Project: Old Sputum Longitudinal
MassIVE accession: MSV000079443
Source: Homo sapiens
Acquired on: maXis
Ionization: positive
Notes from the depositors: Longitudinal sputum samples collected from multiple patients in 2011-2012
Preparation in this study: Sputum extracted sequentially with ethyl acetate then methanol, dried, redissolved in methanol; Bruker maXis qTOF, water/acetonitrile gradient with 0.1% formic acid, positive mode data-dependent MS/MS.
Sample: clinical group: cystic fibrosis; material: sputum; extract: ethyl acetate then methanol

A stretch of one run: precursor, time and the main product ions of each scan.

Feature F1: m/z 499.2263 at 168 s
{"masses": [263.1321, 136.0675, 279.1277, 223.0959, 271.0737, 369.1187, 343.9345, 477.1735, 390.7477, 172.1101, 188.0480, 388.2152, 318.1479, 329.1753, 135.0618, 309.6810, 398.0806, 187.1025],
 "heights": [100, 52, 35, 26, 25, 25, 25, 25, 24, 24, 23, 23, 23, 23, 22, 22, 22, 22]}

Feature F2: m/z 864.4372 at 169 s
{"masses": [477.2508, 476.2460, 389.1997, 717.0346, 471.2079, 243.0205, 363.1571, 138.0517, 620.1437, 697.3628, 389.1723, 696.3628, 864.4348, 698.3574, 426.8331, 821.8505, 204.0857, 242.0755],
 "heights": [100, 66, 63, 58, 57, 55, 55, 54, 53, 53, 52, 52, 52, 51, 48, 48, 46, 46]}

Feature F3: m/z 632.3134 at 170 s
{"masses": [203.0971, 148.0565, 533.2681, 266.1046, 582.2433, 363.1588, 563.2292, 467.1870, 335.1641, 470.6638, 572.7108, 424.8870, 466.1985, 489.2085, 452.6806, 451.8936, 472.7206, 327.1245],
 "heights": [100, 26, 23, 22, 22, 18, 17, 16, 16, 16, 16, 15, 15, 15, 15, 15, 15, 14]}

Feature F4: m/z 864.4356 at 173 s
{"masses": [533.2644, 696.3674, 389.1805, 718.3569, 363.1620, 477.2493, 229.1445, 448.2546, 275.1395, 476.2480, 720.3522, 827.5869, 229.1827, 607.3115, 615.8212, 602.3189, 276.1450, 831.3406],
 "heights": [100, 73, 62, 62, 61, 60, 59, 51, 50, 44, 43, 32, 32, 32, 32, 31, 31, 29]}

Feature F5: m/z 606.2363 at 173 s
{"masses": [426.1914, 312.1496, 345.1364, 559.2363, 458.2033, 548.7209, 401.6590, 555.2418, 294.1408, 266.1430, 531.2197, 380.6904, 542.2051, 604.2834, 189.0671, 355.6965, 272.7305, 474.7169],
 "heights": [100, 95, 90, 86, 85, 83, 81, 80, 73, 68, 68, 63, 59, 54, 53, 53, 53, 50]}

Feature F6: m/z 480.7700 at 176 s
{"masses": [376.1880, 293.1738, 244.1354, 279.1303, 391.2283, 291.1485, 203.0979, 478.2338, 173.0825, 150.8612, 420.6983, 419.1531, 440.2506, 452.1562, 120.0554, 197.1244, 447.0770, 172.9412],
 "heights": [100, 83, 76, 65, 45, 43, 40, 40, 38, 37, 37, 36, 36, 36, 35, 35, 35, 35]}

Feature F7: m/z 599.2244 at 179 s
{"masses": [458.2382, 535.1864, 535.7066, 467.7718, 417.1590, 526.1669, 539.8127, 116.0689, 522.7725, 410.1668, 534.6987, 189.0751, 147.0752, 302.1507, 477.1862, 444.7405, 597.2705, 197.0892],
 "heights": [100, 100, 97, 87, 84, 83, 83, 80, 79, 77, 76, 73, 71, 69, 69, 65, 65, 64]}

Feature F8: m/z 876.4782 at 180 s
{"masses": [632.3351, 143.1162, 826.3676, 852.8386, 366.1390, 517.2874, 509.1925, 775.6744, 829.9574, 735.1215, 438.2299, 606.1526, 575.2665, 634.8650, 729.3879, 757.2068, 770.0882, 634.3688],
 "heights": [100, 81, 79, 71, 67, 65, 63, 63, 63, 60, 59, 59, 55, 55, 54, 54, 54, 53]}

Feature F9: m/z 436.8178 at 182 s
{"masses": [245.1273, 116.0638, 206.1179, 195.1103, 292.1592, 217.1270, 173.0844, 394.2026, 327.1497, 342.8100, 221.1195, 295.1747, 349.1788, 337.1460, 359.1870, 230.1052, 268.0945, 102.0497],
 "heights": [100, 96, 79, 51, 46, 44, 41, 35, 34, 32, 31, 30, 30, 30, 30, 29, 29, 28]}

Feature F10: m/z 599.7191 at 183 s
{"masses": [430.1297, 526.1806, 512.0608, 322.9671, 538.1808, 373.1235, 255.0824, 105.0902, 507.5283, 535.1850, 590.6976, 203.0437, 283.2920, 585.7016, 245.0685, 328.1362, 457.0422, 510.7111],
 "heights": [100, 93, 87, 82, 81, 76, 69, 65, 65, 65, 64, 63, 62, 60, 58, 58, 58, 58]}

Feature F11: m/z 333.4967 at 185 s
{"masses": [136.0683, 298.1422, 306.1440, 156.0812, 320.1382, 269.1249, 281.7839, 250.1276, 316.0894, 322.2061, 167.1093, 300.1035, 230.9480, 288.1280, 181.1498, 312.0979, 193.1513],
 "heights": [100, 57, 36, 35, 35, 34, 34, 33, 33, 33, 31, 31, 31, 30, 29, 28, 28]}

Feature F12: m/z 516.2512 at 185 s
{"masses": [403.1540, 240.1292, 404.1542, 403.1923, 489.2128, 461.1562, 514.2333, 306.1055, 258.0878, 290.1714, 129.0942, 283.1683, 96.0381, 229.1495, 330.1830, 402.9889, 101.1025, 141.9500],
 "heights": [100, 28, 27, 23, 22, 21, 21, 19, 19, 19, 18, 18, 18, 17, 17, 17, 17, 17]}

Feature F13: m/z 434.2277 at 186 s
{"masses": [295.1655, 398.2477, 239.1713, 173.0877, 278.0359, 379.2360, 313.1744, 302.1474, 92.0080, 160.9835, 230.1142, 260.1407, 426.6933, 174.0863, 130.0454, 267.0856, 282.1013, 292.9604],
 "heights": [100, 67, 66, 65, 63, 62, 60, 59, 58, 57, 57, 57, 57, 56, 55, 55, 55, 55]}

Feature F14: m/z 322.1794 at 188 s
{"masses": [233.1225, 136.0707, 132.0953, 261.1137, 174.0895, 252.1337, 126.0522, 285.1367, 119.0415, 168.0828, 157.0795, 235.1025, 300.1342, 107.0409, 225.1343, 230.1468, 239.1096, 262.1177],
 "heights": [100, 82, 52, 49, 39, 36, 34, 34, 33, 33, 32, 31, 29, 29, 29, 28, 28, 28]}

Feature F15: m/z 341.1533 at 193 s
{"masses": [269.1149, 285.1165, 288.1277, 240.0976, 323.0421, 233.0721, 129.0927, 222.1056, 322.0523, 262.1370, 337.6501, 120.0770, 311.1424, 336.1419, 242.0009, 276.9023, 319.1384, 197.1227],
 "heights": [100, 100, 99, 94, 93, 89, 86, 84, 84, 80, 80, 79, 79, 79, 77, 77, 77, 73]}

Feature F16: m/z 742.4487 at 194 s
{"masses": [528.3347, 211.1388, 312.1536, 425.2400, 524.3027, 529.3336, 497.3425, 538.2419, 637.3931, 428.1776, 513.7275, 723.2213, 128.9471, 244.2343, 718.8513, 134.9922, 332.0724, 509.1966],
 "heights": [100, 60, 60, 53, 47, 41, 37, 35, 35, 32, 30, 30, 29, 29, 29, 28, 28, 28]}

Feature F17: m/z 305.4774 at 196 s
{"masses": [120.0741, 273.1214, 121.0792, 243.1072, 178.1205, 103.0457, 248.8579, 167.1144, 162.9941, 266.1044, 177.0957, 265.1187, 277.9891, 278.9090, 287.1257, 84.9041, 135.0848, 206.1228],
 "heights": [100, 30, 26, 18, 18, 17, 16, 16, 15, 15, 15, 15, 14, 14, 14, 14, 13, 13]}

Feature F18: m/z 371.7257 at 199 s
{"masses": [310.2101, 211.1418, 183.1441, 187.1056, 312.1480, 341.2386, 256.1448, 212.1481, 304.9306, 106.0449, 331.2212, 300.1826, 369.3286, 184.1531, 215.0932, 169.0957, 196.0654, 262.2627],
 "heights": [100, 92, 77, 66, 55, 37, 37, 34, 30, 30, 30, 28, 27, 26, 26, 25, 25, 25]}

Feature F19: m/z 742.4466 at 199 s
{"masses": [425.2331, 310.2090, 524.3082, 528.3365, 211.1395, 312.1557, 282.2134, 526.3130, 423.2930, 496.3062, 638.3845, 554.4482, 600.7326, 193.0821, 429.2366, 637.3835, 732.0446, 529.3851],
 "heights": [100, 91, 77, 65, 46, 40, 34, 33, 32, 31, 30, 27, 26, 24, 24, 23, 22, 21]}

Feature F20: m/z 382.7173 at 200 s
{"masses": [310.2167, 376.1542, 263.0560, 341.1946, 221.0277, 355.1411, 127.0811, 108.0830, 142.0792, 213.0991, 326.1355, 347.2037, 229.0831, 130.0998, 254.1904, 309.1454, 331.1923, 185.9421],
 "heights": [100, 69, 68, 68, 67, 67, 64, 62, 60, 59, 59, 59, 54, 53, 53, 53, 53, 52]}

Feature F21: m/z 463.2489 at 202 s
{"masses": [215.1349, 235.1171, 132.0955, 197.1210, 326.1718, 277.1510, 408.6697, 120.0738, 286.1693, 346.6518, 353.1271, 286.0482, 398.1810, 269.0120, 216.1347, 249.1595, 409.1767, 342.1805],
 "heights": [100, 58, 45, 44, 38, 33, 32, 31, 31, 31, 31, 30, 30, 30, 29, 29, 29, 29]}

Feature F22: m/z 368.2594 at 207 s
{"masses": [187.1010, 211.1417, 310.2043, 144.0921, 187.1226, 239.1159, 199.1027, 318.2401, 214.0471, 287.0113, 308.1354, 312.1552, 300.1415, 183.1430, 127.0719, 328.0752, 152.0633, 213.1253],
 "heights": [100, 90, 67, 61, 61, 58, 56, 54, 53, 53, 53, 52, 51, 50, 48, 48, 47, 47]}

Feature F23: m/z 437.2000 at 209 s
{"masses": [129.0942, 127.0833, 206.1114, 217.1318, 219.1417, 120.0718, 116.0634, 209.0927, 226.1090, 384.6873, 437.1963, 126.0515, 145.0914, 195.1163, 96.9253, 354.9275, 342.1778, 236.9580],
 "heights": [100, 78, 55, 50, 50, 48, 47, 46, 46, 46, 46, 44, 44, 43, 41, 41, 40, 39]}

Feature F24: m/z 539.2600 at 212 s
{"masses": [136.0719, 263.1389, 432.0612, 390.6890, 231.1116, 390.0208, 503.2755, 238.1265, 507.4977, 159.1060, 242.0880, 249.1160, 366.1320, 428.7963, 127.0633, 360.8293, 305.1708, 249.0717],
 "heights": [100, 83, 66, 64, 63, 62, 59, 57, 57, 56, 56, 56, 56, 56, 55, 55, 54, 53]}

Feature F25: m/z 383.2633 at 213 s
{"masses": [307.1690, 304.2110, 148.0398, 288.0674, 187.1026, 291.2130, 354.3771, 120.0750, 318.1978, 338.8984, 251.0664, 115.0809, 325.8414, 346.2113, 355.0966, 324.1019, 299.1808, 304.7053],
 "heights": [100, 89, 87, 86, 80, 77, 75, 70, 70, 70, 68, 65, 65, 65, 65, 63, 62, 62]}

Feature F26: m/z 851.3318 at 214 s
{"masses": [437.1903, 395.2398, 807.9905, 470.2259, 159.0707, 215.1253, 466.2113, 779.2916, 230.1112, 760.8740, 500.2178, 505.2452, 670.3629, 244.1227, 825.4072, 666.3459, 317.2222, 470.3314],
 "heights": [100, 48, 45, 40, 37, 37, 36, 32, 30, 30, 29, 29, 29, 27, 27, 25, 23, 23]}

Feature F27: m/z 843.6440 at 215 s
{"masses": [229.1501, 230.1503, 817.8508, 780.3357, 197.0361, 260.0025, 743.5712, 793.6021, 597.0177, 742.2318, 292.1028, 744.8521, 437.1954, 453.1672, 380.1196, 730.2692, 840.2657, 719.0759],
 "heights": [100, 69, 37, 34, 32, 32, 32, 32, 31, 29, 27, 27, 26, 25, 25, 24, 24, 23]}

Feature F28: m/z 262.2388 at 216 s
{"masses": [200.1955, 201.1969, 102.0852, 132.0977, 167.9849, 244.2285, 130.8976, 224.9883, 119.0785, 156.1658, 260.1985, 177.0309, 210.1442, 133.8321],
 "heights": [100, 22, 21, 21, 19, 17, 17, 16, 15, 15, 15, 14, 9, 4]}

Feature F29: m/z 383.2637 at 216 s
{"masses": [304.2107, 336.9014, 295.2021, 366.2269, 233.1604, 304.7163, 170.8179, 326.9806, 171.0780, 346.8925, 320.0065, 128.0699, 213.1283, 305.1184, 308.9008, 335.9963, 129.0987, 341.2279],
 "heights": [100, 46, 44, 43, 43, 41, 40, 38, 38, 37, 36, 35, 34, 34, 33, 33, 32, 32]}

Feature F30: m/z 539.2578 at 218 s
{"masses": [263.1346, 249.1188, 120.0780, 265.1544, 217.1406, 537.3244, 399.4475, 166.0867, 272.1688, 437.0833, 185.0858, 426.8987, 189.1299, 341.2425, 414.4695, 250.1262, 264.1355, 489.2128],
 "heights": [100, 49, 48, 30, 24, 23, 21, 20, 20, 20, 19, 19, 19, 19, 18, 18, 18, 18]}

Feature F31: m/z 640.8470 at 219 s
{"masses": [263.1346, 264.1330, 252.1675, 327.8985, 599.2366, 403.1620, 518.5099, 435.2259, 437.1939, 132.1022, 120.0727, 357.2701, 521.7517, 569.2889, 263.1689, 508.0798, 545.2718, 606.2065],
 "heights": [100, 54, 43, 38, 37, 36, 36, 35, 35, 32, 32, 31, 31, 29, 28, 28, 28, 27]}

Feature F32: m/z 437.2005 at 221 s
{"masses": [384.6562, 238.1325, 385.1714, 150.9613, 278.1654, 304.1253, 346.0556, 390.8460, 196.9888, 234.1153, 356.1618, 343.1711, 247.0098, 340.2143, 368.9275, 364.2042, 294.9970, 105.9446],
 "heights": [100, 91, 91, 80, 80, 78, 78, 78, 77, 75, 75, 71, 70, 70, 70, 64, 61, 59]}

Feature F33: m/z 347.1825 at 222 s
{"masses": [281.1397, 249.1358, 146.1142, 116.0647, 289.7716, 242.1218, 140.0011, 271.0966, 192.9412, 324.6714, 113.0515, 174.0837, 295.1678, 321.0429, 244.1320, 330.1505, 187.0970, 310.0907],
 "heights": [100, 97, 95, 94, 91, 89, 86, 86, 79, 79, 74, 74, 73, 73, 67, 64, 62, 62]}

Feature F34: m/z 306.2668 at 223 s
{"masses": [244.2241, 245.2242, 200.1977, 132.0959, 156.1707, 146.1118, 171.0103, 288.2490, 137.0041, 102.0872, 155.0142, 147.1163, 222.2630, 268.9030, 283.7042, 229.0892, 244.2906, 204.0316],
 "heights": [100, 63, 55, 48, 39, 34, 25, 25, 22, 22, 21, 20, 20, 20, 20, 19, 19, 19]}

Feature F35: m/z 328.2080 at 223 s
{"masses": [211.1375, 184.1466, 183.1429, 185.1600, 169.0930, 282.2149, 187.1053, 215.0962, 242.1125, 313.1955, 142.0804, 312.1541, 186.9174, 294.1330, 124.0757, 249.9200, 285.2713, 86.9050],
 "heights": [100, 92, 90, 42, 40, 40, 38, 38, 36, 34, 34, 32, 28, 28, 27, 27, 27, 21]}

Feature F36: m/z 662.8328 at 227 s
{"masses": [659.7932, 660.3078, 660.8075, 246.2350, 571.2562, 578.2769, 166.0770, 648.8271, 580.2739, 445.6770, 272.1525, 626.3572, 653.3147, 339.0154, 436.2188, 201.0784, 661.3288, 261.1204],
 "heights": [100, 99, 62, 43, 43, 42, 38, 38, 36, 35, 34, 34, 34, 33, 32, 32, 32, 30]}

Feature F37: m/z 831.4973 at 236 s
{"masses": [429.2321, 542.3213, 412.2165, 437.1873, 696.3907, 583.3204, 680.3934, 214.1140, 133.9794, 171.9482, 524.3069, 380.1935, 226.9472, 716.4006, 568.3318, 831.5060, 316.1463, 548.8271],
 "heights": [100, 75, 72, 69, 60, 55, 55, 53, 49, 48, 48, 47, 46, 46, 44, 42, 41, 40]}

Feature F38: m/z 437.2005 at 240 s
{"masses": [275.0846, 396.1817, 194.0898, 208.9057, 238.1382, 123.9782, 371.7261, 285.0025, 287.1190, 434.1806, 408.1870, 430.3338, 434.2304, 389.9417, 135.1102, 187.0207, 322.9850, 149.0119],
 "heights": [100, 97, 86, 83, 79, 77, 77, 76, 76, 76, 74, 74, 74, 68, 67, 67, 67, 64]}

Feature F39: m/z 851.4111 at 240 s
{"masses": [437.1896, 439.1978, 809.9956, 235.1453, 701.6996, 604.8553, 807.9666, 361.1653, 342.2539, 185.1562, 268.1498, 474.9594, 370.6834, 276.1217, 303.7679, 702.2003, 718.7454, 805.2294],
 "heights": [100, 26, 26, 25, 24, 24, 24, 23, 23, 22, 22, 22, 20, 20, 19, 19, 19, 19]}

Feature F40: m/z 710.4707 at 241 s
{"masses": [437.1937, 438.1891, 549.7922, 604.2390, 439.1946, 492.7880, 506.9683, 270.9688, 289.1622, 312.1576, 296.2694, 457.7615, 187.1078, 226.9501, 401.2069, 566.0182, 505.2988, 657.6949],
 "heights": [100, 31, 28, 25, 24, 23, 22, 22, 22, 22, 22, 22, 21, 21, 21, 21, 21, 20]}

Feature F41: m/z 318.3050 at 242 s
{"masses": [256.2599, 188.0534, 250.8675, 166.9113, 108.9535, 219.1741, 257.2829, 130.9955, 241.9670, 275.2562, 150.1093, 236.0859, 105.0617, 298.8881, 318.3027, 175.9551, 119.0763, 207.1696],
 "heights": [100, 48, 47, 44, 43, 43, 40, 39, 39, 39, 38, 35, 34, 32, 32, 30, 27, 26]}

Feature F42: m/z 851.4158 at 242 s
{"masses": [437.1893, 438.1891, 464.4774, 246.7971, 158.9603, 437.2746, 812.7781, 159.0983, 357.3943, 112.8611, 173.1216, 360.1830, 637.4092, 726.1624, 793.3669, 317.2009, 440.1958, 807.9999],
 "heights": [100, 42, 29, 25, 23, 23, 22, 21, 19, 18, 18, 18, 18, 18, 18, 17, 17, 16]}

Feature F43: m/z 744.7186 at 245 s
{"masses": [437.1945, 376.1734, 240.0951, 656.2771, 720.7468, 645.1172, 441.2942, 245.1152, 263.1915, 327.1387, 297.1192, 438.1872, 329.2147, 494.8348, 376.2159, 682.7408, 528.3369, 361.0292],
 "heights": [100, 46, 39, 38, 38, 37, 34, 34, 33, 32, 32, 32, 28, 27, 26, 26, 26, 25]}

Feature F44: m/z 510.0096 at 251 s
{"masses": [498.4969, 443.4871, 507.5003, 424.4687, 504.5970, 407.0904, 300.1483, 407.9378, 386.4687, 439.8537, 376.9032, 451.4834, 151.0737, 248.0834, 445.7903, 395.4732, 463.0079, 507.1476],
 "heights": [100, 39, 36, 34, 33, 30, 29, 29, 28, 28, 27, 26, 25, 25, 24, 24, 24, 23]}

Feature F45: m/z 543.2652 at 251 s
{"masses": [437.1907, 439.1888, 310.9181, 438.1947, 132.0611, 99.0524, 185.0128, 161.0264, 437.2455, 377.7457, 355.2199, 252.0286, 402.6908, 440.3813, 132.0954, 130.1553, 442.3022, 303.1060],
 "heights": [100, 54, 42, 41, 35, 32, 31, 30, 30, 29, 29, 28, 28, 27, 26, 25, 25, 23]}

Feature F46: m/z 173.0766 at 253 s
{"masses": [156.9532, 138.9483, 145.0745, 120.0814, 116.9559, 95.0733, 130.0659, 154.9844, 155.0587, 135.0292, 137.0691],
 "heights": [100, 75, 73, 65, 54, 48, 45, 45, 43, 42, 32]}

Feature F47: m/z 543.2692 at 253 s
{"masses": [437.1906, 426.2491, 452.3881, 225.9829, 284.1364, 130.0997, 133.0804, 438.9984, 457.0718, 287.0885, 442.2935, 442.5362, 68.9060, 384.8391, 242.1092, 336.3388, 385.1983, 438.1887],
 "heights": [100, 20, 19, 19, 18, 17, 16, 15, 15, 15, 15, 15, 14, 13, 13, 12, 12, 12]}

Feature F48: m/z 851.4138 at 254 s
{"masses": [437.1911, 438.1902, 439.2037, 84.0792, 107.9615, 288.0364, 592.8052, 635.0750, 181.0692, 361.2292, 642.7641, 143.1089, 439.9950, 196.1071, 338.9416, 441.1935, 761.0213, 807.9983],
 "heights": [100, 52, 34, 23, 21, 17, 16, 15, 15, 15, 15, 14, 14, 13, 13, 13, 13, 13]}

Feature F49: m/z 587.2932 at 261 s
{"masses": [437.1917, 438.1900, 173.0744, 579.2576, 397.8345, 166.0615, 298.3103, 293.9554, 566.2214, 172.1751, 437.4033, 435.8610, 420.8853, 456.8507, 211.1402, 258.9449, 392.8660, 397.7829],
 "heights": [100, 53, 51, 40, 39, 34, 34, 32, 32, 31, 30, 28, 27, 26, 26, 25, 25, 25]}

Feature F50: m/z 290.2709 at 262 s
{"masses": [228.2264, 184.2010, 229.2324, 272.2617, 288.2797, 102.0828, 187.9523, 273.2627, 184.0451, 194.0065, 150.8047, 112.9139, 234.9744, 172.0081, 110.9898, 274.2502, 270.2747, 115.9510],
 "heights": [100, 17, 17, 13, 11, 11, 11, 11, 10, 10, 10, 10, 10, 10, 10, 9, 9, 9]}

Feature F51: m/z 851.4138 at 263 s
{"masses": [437.1908, 438.1910, 439.2036, 438.2567, 514.8286, 322.1737, 391.2666, 125.9308, 215.1661, 437.2744, 642.7947, 700.8036, 277.9727, 283.1279, 333.0050, 214.1721, 455.1981, 808.9876],
 "heights": [100, 25, 14, 7, 7, 7, 7, 7, 7, 7, 7, 7, 6, 6, 6, 6, 6, 6]}

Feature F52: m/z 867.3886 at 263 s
{"masses": [453.1647, 454.1617, 455.1679, 326.1570, 215.1427, 475.2671, 219.1269, 761.2906, 323.9940, 226.9470, 600.1425, 457.1697, 213.1426, 456.1749, 290.2254, 542.3857, 659.9926, 265.1089],
 "heights": [100, 53, 26, 14, 13, 13, 12, 12, 11, 10, 10, 10, 10, 10, 9, 9, 9, 9]}

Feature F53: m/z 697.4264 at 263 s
{"masses": [380.2135, 437.1871, 309.1068, 382.2187, 564.1073, 381.2199, 509.1789, 299.1631, 185.0505, 515.8584, 312.2487, 110.0632, 133.9794, 267.1322, 311.1600, 356.9053, 602.9874, 471.0433],
 "heights": [100, 85, 72, 68, 60, 57, 55, 54, 53, 53, 51, 50, 48, 47, 47, 47, 47, 46]}

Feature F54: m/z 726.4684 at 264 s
{"masses": [312.2470, 313.2499, 437.1898, 438.1896, 307.3080, 396.4626, 312.2961, 633.0062, 160.0255, 312.1820, 312.6673, 525.8108, 555.7979, 118.0428, 468.2794, 234.2673, 439.1962, 439.2056],
 "heights": [100, 31, 31, 19, 8, 8, 7, 6, 6, 6, 6, 6, 6, 6, 6, 5, 5, 5]}

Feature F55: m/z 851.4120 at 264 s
{"masses": [437.1929, 438.1900, 440.2260, 453.1501, 808.0025, 741.0666, 523.2546, 316.1987, 172.1098, 355.1934, 620.9062, 455.1937, 90.9954, 500.9697, 440.2148, 495.1134, 794.4202, 519.9694],
 "heights": [100, 49, 14, 13, 12, 12, 12, 11, 11, 11, 10, 10, 10, 10, 9, 9, 9, 9]}

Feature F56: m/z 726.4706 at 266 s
{"masses": [312.2455, 437.1922, 438.1898, 559.7733, 309.1313, 194.1119, 312.7659, 677.2778, 395.2159, 525.9935, 560.1734, 576.8327, 278.0059, 438.2171, 314.2560, 536.8216, 601.6935, 309.1908],
 "heights": [100, 84, 30, 30, 29, 25, 25, 25, 24, 24, 24, 24, 22, 21, 21, 21, 21, 21]}

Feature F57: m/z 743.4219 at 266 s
{"masses": [437.1907, 157.1343, 587.7738, 538.3207, 438.1928, 597.5234, 600.9130, 294.9421, 454.1630, 671.1459, 233.0904, 539.6094, 637.8029, 328.2407, 312.1470, 355.0698, 529.3388, 153.0683],
 "heights": [100, 40, 36, 35, 34, 34, 34, 33, 30, 30, 30, 30, 30, 28, 28, 27, 27, 26]}

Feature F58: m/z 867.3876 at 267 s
{"masses": [453.1660, 454.1708, 455.1664, 437.1961, 548.2863, 197.1227, 759.8423, 456.1584, 192.9328, 394.3107, 864.3228, 739.7947, 290.0526, 766.7295, 429.7685, 649.9927, 237.0099, 438.1985],
 "heights": [100, 23, 21, 10, 7, 7, 6, 6, 6, 6, 6, 6, 5, 5, 5, 5, 5, 5]}

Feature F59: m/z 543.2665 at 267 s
{"masses": [437.1943, 438.1955, 477.9688, 280.1563, 436.2018, 273.2134, 344.2332, 361.0367, 115.9918, 400.2032, 129.0941, 444.8454, 439.2252, 331.1271, 440.1999, 158.9552, 440.8221, 310.2657],
 "heights": [100, 41, 25, 23, 22, 20, 18, 18, 18, 18, 17, 17, 17, 16, 16, 16, 15, 15]}

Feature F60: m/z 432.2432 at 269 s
{"masses": [119.0793, 117.0484, 280.9093, 107.0779, 178.9924, 244.9251, 207.0950, 252.9135, 103.0301, 135.0735, 275.0844, 120.0966, 309.1207, 301.1726, 319.8780, 136.0786, 158.9627, 295.1743],
 "heights": [100, 32, 30, 30, 29, 29, 29, 28, 25, 25, 25, 24, 23, 22, 22, 20, 18, 18]}
